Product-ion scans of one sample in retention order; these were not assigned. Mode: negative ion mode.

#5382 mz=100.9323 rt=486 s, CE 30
# Mass;intensity
81.6671;1
83.3714;1
100.9324;100

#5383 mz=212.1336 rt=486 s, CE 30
# Mass;intensity
92.0493;33
136.0424;20
141.0003;30
146.0965;46
148.1122;100
156.0116;20

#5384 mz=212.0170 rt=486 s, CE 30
# Mass;intensity
92.0493;29
136.0428;26
141.0005;31
146.0966;44
148.1122;100
156.0115;22

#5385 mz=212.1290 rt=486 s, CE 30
# Mass;intensity
92.0493;31
134.0268;6
136.0427;23
141.0005;31
146.0965;50
148.1122;100
156.0116;22

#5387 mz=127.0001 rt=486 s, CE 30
# Mass;intensity
107.6637;100
111.0999;85

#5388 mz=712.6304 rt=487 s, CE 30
# Mass;intensity
103.0316;14
152.9949;28
204.9150;15
253.2182;34
254.2210;26
279.2329;100
280.2367;88
281.2405;30

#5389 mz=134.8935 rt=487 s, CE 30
# Mass;intensity
99.9245;3
134.8936;100

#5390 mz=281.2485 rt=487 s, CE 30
# Mass;intensity
191.0582;1
281.2488;100

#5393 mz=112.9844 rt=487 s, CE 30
# Mass;intensity
100.6846;100

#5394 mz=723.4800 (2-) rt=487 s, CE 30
# Mass;intensity
152.9949;9
279.2329;100
280.2367;5
415.2256;13

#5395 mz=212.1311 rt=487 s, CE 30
# Mass;intensity
92.0493;29
136.0427;21
141.0005;30
146.0965;47
148.1122;100
156.0116;19

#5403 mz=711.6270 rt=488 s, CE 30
# Mass;intensity
78.9579;4
152.9951;20
253.2168;37
254.2209;19
255.2237;3
279.2331;100
280.2365;53
281.2415;13
393.3929;9
394.3960;8
395.3994;3
415.2272;3
446.3803;4
649.6367;5
651.6412;42
711.6284;9

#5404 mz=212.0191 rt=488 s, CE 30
# Mass;intensity
92.0493;29
136.0427;22
141.0004;30
146.0965;47
148.1122;100
156.0115;20

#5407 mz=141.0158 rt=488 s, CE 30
# Mass;intensity
103.4538;84
118.4995;100

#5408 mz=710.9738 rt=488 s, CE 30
# Mass;intensity
78.9578;5
152.9948;14
237.2215;4
238.2249;4
253.2173;34
254.2206;7
279.2330;100
280.2363;20
350.3527;5
367.3762;3
389.2099;4
392.3915;8
393.3936;16
394.3979;10
415.2249;10
416.2278;3
618.6121;3
620.6237;4
648.6235;3
649.6332;5
650.6378;58

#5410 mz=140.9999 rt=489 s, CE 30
# Mass;intensity
81.4658;98
132.4031;100

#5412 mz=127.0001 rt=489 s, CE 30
# Mass;intensity
96.2117;100
97.3219;95
119.2914;100

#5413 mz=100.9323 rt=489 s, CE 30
# Mass;intensity
77.5150;2
78.3838;1
88.0743;2
100.9324;100

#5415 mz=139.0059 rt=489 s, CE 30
# Mass;intensity
92.9761;5
96.9589;100
106.5426;5
139.0061;40

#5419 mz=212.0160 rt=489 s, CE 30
# Mass;intensity
92.0493;29
134.0271;6
136.0428;19
141.0005;26
146.0965;46
148.1122;100
156.0116;19

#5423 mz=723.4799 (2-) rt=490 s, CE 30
# Mass;intensity
152.9948;9
279.2329;100
280.2362;5
415.2258;12

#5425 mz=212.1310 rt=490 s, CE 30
# Mass;intensity
92.0492;32
136.0426;20
141.0004;32
146.0965;48
148.1121;100
156.0114;25

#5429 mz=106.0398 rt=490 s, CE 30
# Mass;intensity
72.9587;4
73.9244;3
75.0584;3
77.9615;3
78.0036;3
84.8860;3
87.0875;3
89.9390;3
97.0432;3
101.1389;3
102.8753;3
102.9005;3
106.0399;100

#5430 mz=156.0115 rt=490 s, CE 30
# Mass;intensity
78.9721;1
92.0493;40
129.0447;1
156.0115;100

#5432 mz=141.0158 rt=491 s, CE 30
# Mass;intensity
91.5779;100
111.0071;88
125.8735;88

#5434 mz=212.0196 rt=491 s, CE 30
# Mass;intensity
92.0493;28
134.0268;6
136.0426;22
141.0004;28
146.0965;45
148.1122;100
156.0115;21

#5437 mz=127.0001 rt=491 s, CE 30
# Mass;intensity
77.7240;93
82.5823;100

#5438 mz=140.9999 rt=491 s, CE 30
# Mass;intensity
78.6919;100
86.3689;95
109.8525;100

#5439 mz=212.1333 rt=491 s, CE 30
# Mass;intensity
92.0493;28
134.0268;6
136.0427;20
141.0004;29
146.0965;44
148.1122;100
156.0114;21
212.1372;8

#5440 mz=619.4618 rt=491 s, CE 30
# Mass;intensity
71.0549;12
223.7434;11
483.1314;14
559.4388;100
602.1633;14

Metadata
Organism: Homo sapiens
Mass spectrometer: Thermo Q Exactive HF hybrid Orbitrap
This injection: mass range: lowmz; method: reversed phase C18, negative mode; treatment: fatty acid supplementation; genotype: HADHA mutant; time: 6 days; material: iPSC-derived cardiomyocytes
Project: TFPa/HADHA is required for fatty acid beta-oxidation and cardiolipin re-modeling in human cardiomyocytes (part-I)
